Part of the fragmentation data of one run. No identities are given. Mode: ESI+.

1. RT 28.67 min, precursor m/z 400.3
64.6 : 96; 79.9 : 92; 113.1 : 92; 136.9 : 139; 149.5 : 113; 162.1 : 94; 163.0 : 115; 163.3 : 96; 243.9 : 96; 244.1 : 89; 246.9 : 92; 264.3 : 126; 283.3 : 172; 290.9 : 96; 298.1 : 108; 299.6 : 97; 310.3 : 91; 313.2 : 92; 321.2 : 120; 321.2 : 134; 327.5 : 92; 337.2 : 96; 339.2 : 238; 341.3 : 123; 346.9 : 102; 357.2 : 104; 360.2 : 126; 371.8 : 94; 372.3 : 141; 377.8 : 306; 379.3 : 102; 380.3 : 172; 383.2 : 91; 386.8 : 96; 400.3 : 136; 400.3 : 999

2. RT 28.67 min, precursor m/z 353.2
113.0 : 289; 129.2 : 340; 135.0 : 289; 136.9 : 333; 160.1 : 370; 167.1 : 289; 184.1 : 955; 187.5 : 244; 188.9 : 326; 195.9 : 289; 203.6 : 400; 212.1 : 355; 217.9 : 392; 218.9 : 311; 220.8 : 303; 221.2 : 289; 239.0 : 259; 256.3 : 363; 264.3 : 592; 264.3 : 311; 269.1 : 296; 272.9 : 326; 277.9 : 318; 283.6 : 377; 287.2 : 266; 291.9 : 266; 301.9 : 274; 307.6 : 377; 315.3 : 266; 325.0 : 340; 326.1 : 289; 331.3 : 340; 331.6 : 281; 334.9 : 333; 353.2 : 999; 353.5 : 348

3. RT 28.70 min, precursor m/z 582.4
80.8 : 653; 120.2 : 773; 158.5 : 573; 163.1 : 533; 198.5 : 559; 201.8 : 653; 212.1 : 599; 225.1 : 613; 226.2 : 746; 228.2 : 586; 232.2 : 573; 253.1 : 573; 253.1 : 959; 254.2 : 639; 285.1 : 599; 291.1 : 573; 333.1 : 573; 395.9 : 533; 399.9 : 599; 408.9 : 613; 432.0 : 826; 450.8 : 666; 474.8 : 573; 475.4 : 573; 516.6 : 546; 520.1 : 613; 521.8 : 599; 522.3 : 639; 538.1 : 573; 551.6 : 626; 562.3 : 546; 564.2 : 533; 565.4 : 999; 565.6 : 693; 580.4 : 546; 582.4 : 559

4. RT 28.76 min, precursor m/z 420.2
123.9 : 496; 175.1 : 395; 176.6 : 372; 223.0 : 403; 228.1 : 356; 239.1 : 372; 240.7 : 395; 263.1 : 534; 287.1 : 906; 299.1 : 999; 299.2 : 356; 300.2 : 403; 311.6 : 496; 321.2 : 418; 321.6 : 349; 324.1 : 410; 329.1 : 434; 329.2 : 387; 330.4 : 372; 333.1 : 364; 343.1 : 418; 345.1 : 627; 354.9 : 426; 356.2 : 418; 371.3 : 496; 373.6 : 410; 378.5 : 364; 384.9 : 395; 385.1 : 403; 386.1 : 395; 391.1 : 503; 399.8 : 434; 400.1 : 434; 400.3 : 372; 404.7 : 441; 418.2 : 410

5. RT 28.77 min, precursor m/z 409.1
64.5 : 314; 138.5 : 314; 157.5 : 394; 167.0 : 350; 167.6 : 387; 215.6 : 306; 253.1 : 401; 257.6 : 379; 260.3 : 416; 264.3 : 335; 272.1 : 372; 280.7 : 416; 285.6 : 372; 290.4 : 474; 290.6 : 343; 290.9 : 343; 299.1 : 350; 303.0 : 328; 303.1 : 343; 312.9 : 365; 321.2 : 335; 327.4 : 379; 337.2 : 656; 339.2 : 999; 355.6 : 328; 359.2 : 328; 359.9 : 350; 360.9 : 394; 371.3 : 408; 371.8 : 321; 371.9 : 343; 373.7 : 328; 380.3 : 365; 392.3 : 321; 403.1 : 357; 409.3 : 445

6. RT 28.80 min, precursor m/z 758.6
54.1 : 63; 66.8 : 59; 75.1 : 75; 80.3 : 59; 178.3 : 59; 184.1 : 939; 185.1 : 130; 185.1 : 70; 193.4 : 57; 241.1 : 59; 242.1 : 61; 242.3 : 59; 260.3 : 66; 271.1 : 70; 299.1 : 91; 300.2 : 70; 341.1 : 61; 352.1 : 69; 360.2 : 60; 457.2 : 59; 458.2 : 113; 463.2 : 72; 473.1 : 73; 475.1 : 66; 475.2 : 999; 476.2 : 218; 476.2 : 72; 518.1 : 59; 573.5 : 75; 583.3 : 86; 636.8 : 66; 657.2 : 59; 668.1 : 82; 698.6 : 66; 714.4 : 83; 758.6 : 178

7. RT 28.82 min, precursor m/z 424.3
124.9 : 250; 125.0 : 289; 138.5 : 342; 168.1 : 250; 170.9 : 270; 184.1 : 296; 185.1 : 270; 193.1 : 250; 203.1 : 270; 239.6 : 361; 258.1 : 322; 269.9 : 381; 275.1 : 309; 279.1 : 302; 285.2 : 394; 309.9 : 283; 312.9 : 486; 313.2 : 283; 316.7 : 309; 332.2 : 329; 338.9 : 276; 339.2 : 296; 346.3 : 289; 349.5 : 296; 355.1 : 329; 357.1 : 335; 363.2 : 335; 364.2 : 361; 371.3 : 342; 383.0 : 302; 385.8 : 348; 394.0 : 342; 395.3 : 388; 408.1 : 322; 410.2 : 302; 424.3 : 999

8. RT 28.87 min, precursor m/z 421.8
85.5 : 423; 161.1 : 450; 171.1 : 549; 198.8 : 468; 206.1 : 423; 256.0 : 441; 284.1 : 441; 291.2 : 540; 299.1 : 954; 307.1 : 441; 313.2 : 441; 315.1 : 441; 320.1 : 450; 320.6 : 486; 325.1 : 909; 329.2 : 423; 329.6 : 459; 333.1 : 477; 345.2 : 522; 352.0 : 486; 355.1 : 432; 355.9 : 504; 367.1 : 441; 371.3 : 558; 372.3 : 549; 388.2 : 495; 391.1 : 432; 397.1 : 504; 399.6 : 477; 400.1 : 495; 400.2 : 558; 400.3 : 486; 401.3 : 513; 409.1 : 864; 409.6 : 999; 411.2 : 432

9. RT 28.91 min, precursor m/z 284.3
89.5 : 198; 111.1 : 212; 111.5 : 245; 134.9 : 190; 136.9 : 161; 140.9 : 179; 154.9 : 220; 167.1 : 154; 167.9 : 165; 168.0 : 209; 173.0 : 183; 183.1 : 183; 194.9 : 194; 198.9 : 179; 201.9 : 161; 203.3 : 223; 226.4 : 190; 228.1 : 194; 233.9 : 212; 243.6 : 194; 245.2 : 209; 245.4 : 234; 252.6 : 161; 253.3 : 176; 259.1 : 183; 260.4 : 165; 260.9 : 157; 261.0 : 187; 261.1 : 194; 263.9 : 198; 266.0 : 154; 269.9 : 201; 273.1 : 154; 278.9 : 187; 284.1 : 176; 284.3 : 999

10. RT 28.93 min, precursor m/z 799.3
181.0 : 327; 256.7 : 345; 272.6 : 284; 282.1 : 327; 337.1 : 432; 354.2 : 240; 355.1 : 512; 356.1 : 296; 373.1 : 278; 516.1 : 240; 519.8 : 247; 521.0 : 253; 531.9 : 240; 559.3 : 265; 589.3 : 284; 601.2 : 240; 623.2 : 370; 624.2 : 389; 625.3 : 259; 641.2 : 999; 642.2 : 395; 643.2 : 407; 645.2 : 302; 649.8 : 321; 653.0 : 296; 653.4 : 259; 684.3 : 284; 687.9 : 302; 712.0 : 308; 722.4 : 333; 732.2 : 259; 733.9 : 271; 736.1 : 265; 750.1 : 395; 762.2 : 308; 796.4 : 314

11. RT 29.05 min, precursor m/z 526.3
79.6 : 192; 106.0 : 357; 137.1 : 165; 147.1 : 184; 155.0 : 161; 184.1 : 165; 211.0 : 161; 213.2 : 161; 260.0 : 259; 285.0 : 161; 308.3 : 176; 337.3 : 165; 340.3 : 158; 341.3 : 999; 342.3 : 477; 350.3 : 207; 385.3 : 169; 387.3 : 165; 416.8 : 214; 421.3 : 308; 421.3 : 192; 429.9 : 180; 431.8 : 161; 438.8 : 161; 440.7 : 199; 451.2 : 207; 463.4 : 203; 481.2 : 161; 486.2 : 180; 490.1 : 225; 494.7 : 176; 506.1 : 240; 509.3 : 289; 523.8 : 233; 526.3 : 330; 526.7 : 169

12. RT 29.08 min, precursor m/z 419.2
147.7 : 216; 162.0 : 216; 178.9 : 263; 184.1 : 211; 210.1 : 237; 232.6 : 330; 241.0 : 252; 246.6 : 278; 246.7 : 273; 252.9 : 252; 294.1 : 211; 294.3 : 232; 299.1 : 412; 308.1 : 216; 311.6 : 237; 317.8 : 232; 321.2 : 216; 325.1 : 252; 333.1 : 293; 338.2 : 232; 340.3 : 288; 343.1 : 258; 344.1 : 211; 347.8 : 211; 357.4 : 227; 361.1 : 227; 367.2 : 335; 370.9 : 221; 371.3 : 242; 379.8 : 278; 380.2 : 221; 381.8 : 268; 391.1 : 263; 399.8 : 474; 400.1 : 237; 419.2 : 999

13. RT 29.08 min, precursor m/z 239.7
59.4 : 180; 123.7 : 202; 127.0 : 136; 134.9 : 161; 144.5 : 202; 149.0 : 143; 156.4 : 198; 160.1 : 158; 162.0 : 184; 165.1 : 231; 169.1 : 272; 176.1 : 191; 181.1 : 140; 181.6 : 195; 182.6 : 217; 182.9 : 224; 189.1 : 165; 195.6 : 224; 197.0 : 176; 197.6 : 184; 202.6 : 165; 203.1 : 184; 203.6 : 433; 204.1 : 209; 216.1 : 169; 217.6 : 459; 218.1 : 213; 218.1 : 220; 219.2 : 187; 219.2 : 136; 225.3 : 173; 225.6 : 169; 227.1 : 400; 227.6 : 184; 236.1 : 323; 239.7 : 999

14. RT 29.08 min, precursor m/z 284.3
85.9 : 76; 107.0 : 169; 113.1 : 218; 148.2 : 224; 148.5 : 131; 176.2 : 344; 183.1 : 273; 199.1 : 202; 206.1 : 186; 212.6 : 224; 219.0 : 333; 219.2 : 180; 224.9 : 224; 225.1 : 207; 228.1 : 169; 229.0 : 131; 229.1 : 136; 232.4 : 262; 232.9 : 224; 232.9 : 191; 234.9 : 131; 236.4 : 180; 238.9 : 164; 243.1 : 246; 243.1 : 251; 251.5 : 218; 260.9 : 295; 263.0 : 136; 263.9 : 197; 267.1 : 235; 269.9 : 213; 272.4 : 235; 279.6 : 235; 279.9 : 300; 284.1 : 235; 284.3 : 999

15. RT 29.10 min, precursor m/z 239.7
73.7 : 215; 81.9 : 232; 125.0 : 169; 134.9 : 165; 143.6 : 208; 149.1 : 172; 151.1 : 176; 162.1 : 186; 165.1 : 179; 165.6 : 229; 170.0 : 218; 174.9 : 148; 182.6 : 179; 189.5 : 165; 189.6 : 194; 191.5 : 186; 196.1 : 155; 199.0 : 183; 201.0 : 239; 203.1 : 204; 203.6 : 739; 204.1 : 151; 212.1 : 204; 217.4 : 151; 217.6 : 848; 218.6 : 211; 219.2 : 172; 220.0 : 151; 225.1 : 658; 225.6 : 345; 227.1 : 162; 227.6 : 155; 230.9 : 179; 236.1 : 370; 238.1 : 211; 239.7 : 999

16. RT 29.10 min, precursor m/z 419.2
104.5 : 328; 139.0 : 388; 173.0 : 306; 199.0 : 328; 201.2 : 358; 207.1 : 343; 240.9 : 365; 276.6 : 425; 279.4 : 410; 282.9 : 313; 288.1 : 328; 289.2 : 350; 299.1 : 619; 300.2 : 574; 311.8 : 306; 320.6 : 388; 321.2 : 313; 324.1 : 313; 335.6 : 552; 335.6 : 447; 342.6 : 485; 362.2 : 306; 369.4 : 432; 371.3 : 350; 372.3 : 388; 378.4 : 380; 379.8 : 328; 380.1 : 320; 391.1 : 470; 394.0 : 320; 400.3 : 358; 400.8 : 313; 405.4 : 455; 409.3 : 440; 411.2 : 462; 419.2 : 999

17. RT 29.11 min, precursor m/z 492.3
51.5 : 522; 136.1 : 376; 158.0 : 385; 181.1 : 385; 184.1 : 999; 277.2 : 376; 285.2 : 403; 293.9 : 431; 300.9 : 348; 346.4 : 367; 355.2 : 486; 359.4 : 394; 367.4 : 477; 376.9 : 403; 380.9 : 367; 398.9 : 394; 400.8 : 376; 409.3 : 376; 419.4 : 467; 430.7 : 412; 430.9 : 422; 431.9 : 422; 435.3 : 641; 436.8 : 385; 439.3 : 348; 442.2 : 403; 449.8 : 358; 451.0 : 495; 454.6 : 376; 459.6 : 431; 466.9 : 385; 469.1 : 376; 469.3 : 568; 489.7 : 596; 492.3 : 614; 492.4 : 367

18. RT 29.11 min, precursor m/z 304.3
91.1 : 288; 106.1 : 244; 133.3 : 201; 136.9 : 481; 172.9 : 208; 177.0 : 244; 194.1 : 288; 209.6 : 381; 212.2 : 367; 223.1 : 237; 224.9 : 381; 225.7 : 331; 227.1 : 367; 227.9 : 266; 235.1 : 244; 244.5 : 223; 245.9 : 345; 248.1 : 338; 249.1 : 331; 251.9 : 367; 252.1 : 359; 260.0 : 410; 260.9 : 216; 262.1 : 244; 262.9 : 266; 263.9 : 417; 266.9 : 316; 271.8 : 352; 273.9 : 323; 280.9 : 288; 282.0 : 460; 292.1 : 288; 292.9 : 323; 300.6 : 251; 304.3 : 331; 304.3 : 999

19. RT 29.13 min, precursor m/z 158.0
74.0 : 174; 98.0 : 209; 114.1 : 239; 116.0 : 317; 117.0 : 239; 118.0 : 269; 133.8 : 281; 134.0 : 999; 134.6 : 221; 134.6 : 251; 134.7 : 108; 134.7 : 174; 134.8 : 174; 134.9 : 329; 143.0 : 437; 154.0 : 239; 158.2 : 287

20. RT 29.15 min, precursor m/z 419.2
142.0 : 190; 181.0 : 246; 184.1 : 190; 191.1 : 195; 214.9 : 209; 236.2 : 246; 268.6 : 302; 289.0 : 200; 291.6 : 265; 299.0 : 223; 299.1 : 414; 301.2 : 205; 305.1 : 205; 311.1 : 218; 311.8 : 232; 312.6 : 200; 321.1 : 246; 323.2 : 283; 327.1 : 205; 331.2 : 200; 333.2 : 195; 334.1 : 209; 343.1 : 205; 347.4 : 288; 351.7 : 200; 351.9 : 209; 355.1 : 251; 380.3 : 460; 380.8 : 218; 388.9 : 228; 396.9 : 200; 400.3 : 237; 401.8 : 270; 408.8 : 307; 409.2 : 242; 419.2 : 999

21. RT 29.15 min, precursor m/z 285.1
62.2 : 464; 66.0 : 381; 89.2 : 505; 101.1 : 350; 112.7 : 566; 113.1 : 546; 114.1 : 422; 131.1 : 494; 136.9 : 360; 137.1 : 453; 149.0 : 350; 150.1 : 484; 183.1 : 474; 192.9 : 360; 212.4 : 433; 222.9 : 381; 224.9 : 556; 236.9 : 484; 237.1 : 742; 242.1 : 391; 243.1 : 453; 244.9 : 628; 246.9 : 525; 247.0 : 577; 253.6 : 484; 256.1 : 453; 260.9 : 999; 262.2 : 474; 269.5 : 381; 269.9 : 381; 271.9 : 546; 272.3 : 412; 275.1 : 464; 285.1 : 381; 285.3 : 381; 285.3 : 433

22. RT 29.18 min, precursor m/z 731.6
60.7 : 243; 131.9 : 326; 152.5 : 207; 169.7 : 155; 184.1 : 999; 185.1 : 223; 189.1 : 248; 299.1 : 217; 353.3 : 145; 374.2 : 248; 387.1 : 212; 415.1 : 135; 525.6 : 243; 530.3 : 171; 545.5 : 166; 571.8 : 145; 578.8 : 155; 582.7 : 300; 583.7 : 140; 616.4 : 326; 631.8 : 305; 666.8 : 207; 675.6 : 264; 680.9 : 155; 682.0 : 290; 687.3 : 212; 691.2 : 145; 695.9 : 290; 697.6 : 207; 698.1 : 171; 712.2 : 135; 712.9 : 171; 728.4 : 135; 729.6 : 176; 731.4 : 191; 731.6 : 160

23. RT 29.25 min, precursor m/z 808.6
58.6 : 422; 88.1 : 325; 109.4 : 422; 121.1 : 390; 121.5 : 487; 147.0 : 366; 177.2 : 349; 184.1 : 934; 428.3 : 447; 437.3 : 284; 464.1 : 284; 465.2 : 406; 478.3 : 390; 478.3 : 268; 560.7 : 292; 600.8 : 333; 604.5 : 625; 622.2 : 309; 627.5 : 309; 627.6 : 422; 655.8 : 333; 658.7 : 382; 697.9 : 390; 726.8 : 333; 754.6 : 292; 758.2 : 374; 760.4 : 317; 761.3 : 382; 765.6 : 309; 765.7 : 276; 769.2 : 382; 805.2 : 309; 806.6 : 430; 806.6 : 284; 807.0 : 309; 808.6 : 999

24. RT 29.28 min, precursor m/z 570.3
137.0 : 302; 163.1 : 259; 184.1 : 589; 201.2 : 230; 208.0 : 359; 237.2 : 446; 241.1 : 244; 251.5 : 216; 281.2 : 230; 282.3 : 216; 283.1 : 410; 306.9 : 244; 313.3 : 230; 314.3 : 352; 356.1 : 223; 359.3 : 216; 379.6 : 302; 385.3 : 999; 401.2 : 259; 420.8 : 345; 424.3 : 230; 427.6 : 338; 427.7 : 381; 442.8 : 259; 446.8 : 266; 465.2 : 244; 470.3 : 359; 477.7 : 338; 483.2 : 223; 512.8 : 223; 538.2 : 244; 555.3 : 575; 556.8 : 244; 567.4 : 251; 568.4 : 273; 570.3 : 295

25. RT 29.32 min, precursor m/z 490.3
104.1 : 433; 147.0 : 401; 163.1 : 362; 177.0 : 385; 180.0 : 322; 250.9 : 299; 261.9 : 527; 271.6 : 433; 288.9 : 307; 299.2 : 299; 314.9 : 315; 315.1 : 417; 319.7 : 433; 338.0 : 322; 341.9 : 322; 346.6 : 330; 362.1 : 425; 371.3 : 370; 381.3 : 417; 383.2 : 330; 403.2 : 354; 410.8 : 354; 413.9 : 488; 416.1 : 354; 428.9 : 315; 429.0 : 385; 431.2 : 653; 433.2 : 330; 446.2 : 346; 446.2 : 378; 461.7 : 378; 466.3 : 378; 468.2 : 322; 486.4 : 330; 487.3 : 370; 490.3 : 999

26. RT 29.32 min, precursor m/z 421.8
136.9 : 346; 138.5 : 453; 157.5 : 392; 163.0 : 392; 192.8 : 423; 199.0 : 353; 229.1 : 361; 287.1 : 423; 288.1 : 761; 299.1 : 645; 307.7 : 415; 321.1 : 515; 325.1 : 361; 327.1 : 369; 329.2 : 346; 334.1 : 415; 339.2 : 999; 339.3 : 346; 340.2 : 615; 343.1 : 592; 367.3 : 438; 370.3 : 407; 371.3 : 453; 371.8 : 361; 380.3 : 392; 387.2 : 630; 399.8 : 860; 400.1 : 515; 401.1 : 384; 404.2 : 346; 408.3 : 377; 408.8 : 415; 409.3 : 546; 412.1 : 392; 420.2 : 653; 420.2 : 346

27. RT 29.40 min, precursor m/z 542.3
118.9 : 246; 129.1 : 216; 136.8 : 241; 168.0 : 452; 177.0 : 226; 184.1 : 999; 187.1 : 211; 200.1 : 241; 279.0 : 221; 284.0 : 216; 341.3 : 201; 348.1 : 271; 348.5 : 256; 350.9 : 226; 361.3 : 206; 363.1 : 211; 379.2 : 226; 390.8 : 216; 396.2 : 286; 421.7 : 341; 426.8 : 266; 455.7 : 201; 483.9 : 196; 498.5 : 246; 503.0 : 301; 507.5 : 316; 508.0 : 196; 509.5 : 201; 510.3 : 196; 511.5 : 246; 511.6 : 351; 515.9 : 251; 517.7 : 216; 535.7 : 246; 536.7 : 206; 542.3 : 899

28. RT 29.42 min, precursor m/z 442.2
133.1 : 336; 135.1 : 648; 184.1 : 367; 196.0 : 273; 262.6 : 382; 265.3 : 304; 267.2 : 281; 303.2 : 343; 321.2 : 312; 322.2 : 390; 336.9 : 281; 339.2 : 242; 352.8 : 343; 357.2 : 250; 357.5 : 343; 357.9 : 281; 371.3 : 421; 371.8 : 406; 372.3 : 312; 381.0 : 351; 396.8 : 265; 399.8 : 429; 402.4 : 523; 412.7 : 312; 413.8 : 343; 415.3 : 476; 417.8 : 359; 418.7 : 234; 418.9 : 398; 420.2 : 453; 426.3 : 359; 427.7 : 351; 440.3 : 258; 440.5 : 242; 442.2 : 999; 442.3 : 406

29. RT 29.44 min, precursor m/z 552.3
85.3 : 453; 103.1 : 370; 199.0 : 472; 227.0 : 444; 242.9 : 416; 267.2 : 620; 279.2 : 351; 290.1 : 435; 313.3 : 370; 346.2 : 361; 364.3 : 361; 365.1 : 351; 370.3 : 389; 378.0 : 370; 383.8 : 574; 400.3 : 398; 404.1 : 407; 411.3 : 537; 440.5 : 398; 445.8 : 389; 449.8 : 351; 462.3 : 361; 472.3 : 407; 474.8 : 444; 481.1 : 537; 492.3 : 407; 502.2 : 564; 537.5 : 435; 544.5 : 379; 549.3 : 999; 549.4 : 351; 550.3 : 370; 550.6 : 472; 552.2 : 500; 552.3 : 389; 552.4 : 407

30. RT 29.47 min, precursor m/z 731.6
61.7 : 163; 79.6 : 230; 86.2 : 159; 95.1 : 245; 104.1 : 255; 125.0 : 207; 150.0 : 163; 183.8 : 178; 184.1 : 999; 201.2 : 216; 210.9 : 197; 277.0 : 178; 363.3 : 178; 382.3 : 279; 542.4 : 211; 545.5 : 159; 587.5 : 183; 589.3 : 250; 594.5 : 202; 596.8 : 207; 598.6 : 192; 608.7 : 159; 611.4 : 207; 632.7 : 187; 646.4 : 197; 657.4 : 192; 663.5 : 163; 671.4 : 187; 672.7 : 168; 683.4 : 173; 701.7 : 216; 708.2 : 235; 723.4 : 274; 725.6 : 163; 729.4 : 173; 731.6 : 250

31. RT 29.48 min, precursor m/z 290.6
52.4 : 217; 68.8 : 285; 77.6 : 223; 104.1 : 304; 127.0 : 236; 138.5 : 298; 153.9 : 354; 157.5 : 273; 158.0 : 304; 166.1 : 354; 177.3 : 242; 181.0 : 236; 184.1 : 341; 193.0 : 223; 195.0 : 254; 207.0 : 236; 219.2 : 267; 220.9 : 230; 233.4 : 254; 237.1 : 285; 240.1 : 540; 241.1 : 379; 243.4 : 279; 258.9 : 354; 266.6 : 285; 267.6 : 347; 268.6 : 267; 269.1 : 323; 274.0 : 230; 281.9 : 217; 283.1 : 279; 284.6 : 242; 287.7 : 291; 288.3 : 230; 290.6 : 285; 290.6 : 999

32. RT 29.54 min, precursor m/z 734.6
99.9 : 309; 147.1 : 352; 172.1 : 273; 184.1 : 999; 185.1 : 345; 186.1 : 295; 267.2 : 316; 269.2 : 194; 279.3 : 259; 284.3 : 244; 296.2 : 230; 340.3 : 187; 389.1 : 201; 423.3 : 187; 446.8 : 374; 455.2 : 280; 499.3 : 259; 530.3 : 223; 575.5 : 266; 588.7 : 216; 604.2 : 208; 617.7 : 216; 640.3 : 216; 640.7 : 309; 656.7 : 280; 669.0 : 216; 672.2 : 323; 691.3 : 216; 696.7 : 216; 701.2 : 288; 702.7 : 216; 730.6 : 194; 732.6 : 467; 732.7 : 251; 734.6 : 237; 734.7 : 223

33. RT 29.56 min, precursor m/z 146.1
53.8 : 233; 62.9 : 238; 70.8 : 153; 81.8 : 233; 83.9 : 159; 98.9 : 169; 104.0 : 999; 104.0 : 280; 106.0 : 497; 107.7 : 206; 112.0 : 333; 114.5 : 254; 118.1 : 174; 122.0 : 740; 124.0 : 270; 125.0 : 169; 126.0 : 196; 130.0 : 254; 132.0 : 259; 134.0 : 301; 143.0 : 344; 144.0 : 211; 146.1 : 85; 146.1 : 386

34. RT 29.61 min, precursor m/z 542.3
123.1 : 256; 125.0 : 287; 129.0 : 375; 129.1 : 250; 151.0 : 337; 165.2 : 287; 184.1 : 999; 265.1 : 362; 313.2 : 250; 361.3 : 244; 373.2 : 237; 377.8 : 337; 406.8 : 275; 413.2 : 325; 413.3 : 350; 413.6 : 437; 415.3 : 269; 433.0 : 325; 446.6 : 443; 446.9 : 256; 469.8 : 362; 470.1 : 287; 477.7 : 362; 480.7 : 631; 489.5 : 325; 498.4 : 244; 498.5 : 443; 498.6 : 319; 499.0 : 262; 507.5 : 319; 508.0 : 431; 512.7 : 262; 517.8 : 256; 524.7 : 325; 536.5 : 262; 542.3 : 518

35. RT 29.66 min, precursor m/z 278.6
61.6 : 354; 98.0 : 347; 99.0 : 403; 111.5 : 443; 117.9 : 322; 124.0 : 379; 125.0 : 451; 125.9 : 363; 127.0 : 459; 128.5 : 459; 153.1 : 387; 173.9 : 354; 174.9 : 427; 184.1 : 347; 203.5 : 475; 207.1 : 330; 213.9 : 338; 214.1 : 500; 219.1 : 467; 228.1 : 451; 229.9 : 347; 230.9 : 363; 231.9 : 347; 234.9 : 330; 235.0 : 347; 237.1 : 467; 241.5 : 347; 253.0 : 387; 253.9 : 338; 255.0 : 347; 269.6 : 403; 271.6 : 435; 275.9 : 387; 278.6 : 999; 278.8 : 347; 278.9 : 347

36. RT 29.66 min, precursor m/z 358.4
57.3 : 330; 72.2 : 348; 132.4 : 426; 137.2 : 348; 156.4 : 487; 173.0 : 365; 190.0 : 417; 231.1 : 365; 233.2 : 539; 263.9 : 348; 268.2 : 417; 279.1 : 348; 281.6 : 417; 285.2 : 330; 292.1 : 382; 293.3 : 391; 295.1 : 408; 307.7 : 400; 312.6 : 400; 314.7 : 400; 322.6 : 400; 327.0 : 539; 327.7 : 339; 328.1 : 417; 328.9 : 426; 329.1 : 356; 335.1 : 391; 336.0 : 365; 336.6 : 434; 338.1 : 348; 343.3 : 374; 346.0 : 539; 347.2 : 573; 353.7 : 408; 356.3 : 530; 358.4 : 999

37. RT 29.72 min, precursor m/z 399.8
47.5 : 384; 159.6 : 400; 163.0 : 431; 176.8 : 408; 188.0 : 424; 222.0 : 392; 237.0 : 384; 250.1 : 400; 257.0 : 384; 258.4 : 384; 271.6 : 416; 281.9 : 400; 289.7 : 416; 293.6 : 456; 309.3 : 503; 321.1 : 408; 321.2 : 591; 329.2 : 424; 331.0 : 384; 337.2 : 480; 339.2 : 727; 340.1 : 400; 340.9 : 392; 342.1 : 384; 357.2 : 376; 371.3 : 431; 371.4 : 408; 377.7 : 807; 377.8 : 400; 380.2 : 567; 381.2 : 384; 388.8 : 392; 389.1 : 456; 389.3 : 416; 397.3 : 623; 399.8 : 999

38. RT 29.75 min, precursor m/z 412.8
134.4 : 237; 158.6 : 265; 162.9 : 218; 163.0 : 223; 184.1 : 246; 215.6 : 256; 229.0 : 209; 239.1 : 256; 248.8 : 270; 253.1 : 209; 271.7 : 293; 305.1 : 218; 319.2 : 460; 321.2 : 492; 323.2 : 209; 337.2 : 293; 338.2 : 246; 339.2 : 999; 340.2 : 428; 341.2 : 223; 356.2 : 214; 357.2 : 362; 362.3 : 218; 370.7 : 251; 371.2 : 209; 371.8 : 237; 380.3 : 218; 382.8 : 256; 384.2 : 260; 386.9 : 232; 388.9 : 353; 391.2 : 246; 400.8 : 218; 401.2 : 260; 409.8 : 297; 412.8 : 353

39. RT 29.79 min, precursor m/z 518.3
47.4 : 406; 53.2 : 439; 104.1 : 382; 147.0 : 666; 149.0 : 422; 158.1 : 414; 163.0 : 439; 164.0 : 414; 166.1 : 390; 166.7 : 406; 168.0 : 398; 184.1 : 983; 202.0 : 430; 245.2 : 463; 265.3 : 406; 274.1 : 447; 287.1 : 398; 292.9 : 422; 294.2 : 382; 311.3 : 382; 329.9 : 406; 340.0 : 382; 354.9 : 382; 376.8 : 447; 380.2 : 390; 413.9 : 447; 415.3 : 398; 439.1 : 463; 447.8 : 414; 457.2 : 487; 458.8 : 422; 469.7 : 398; 478.1 : 406; 501.1 : 414; 516.3 : 999; 518.3 : 991

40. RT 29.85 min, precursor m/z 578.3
60.0 : 356; 88.8 : 300; 104.1 : 307; 160.0 : 286; 184.1 : 300; 199.0 : 300; 251.2 : 272; 264.9 : 433; 275.0 : 398; 311.3 : 342; 341.2 : 419; 363.3 : 314; 371.2 : 391; 382.3 : 377; 404.0 : 280; 404.2 : 286; 418.1 : 342; 422.8 : 356; 435.2 : 286; 447.2 : 517; 448.2 : 286; 450.5 : 307; 451.8 : 384; 469.7 : 321; 481.7 : 286; 498.7 : 307; 504.3 : 321; 513.1 : 307; 518.4 : 377; 537.3 : 300; 546.3 : 272; 556.3 : 321; 560.3 : 328; 565.3 : 300; 570.1 : 293; 578.3 : 999

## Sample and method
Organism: Mus musculus
Acquired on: maXis
Sample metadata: material: intestine
Title: Autism MIA mouse model 20140808
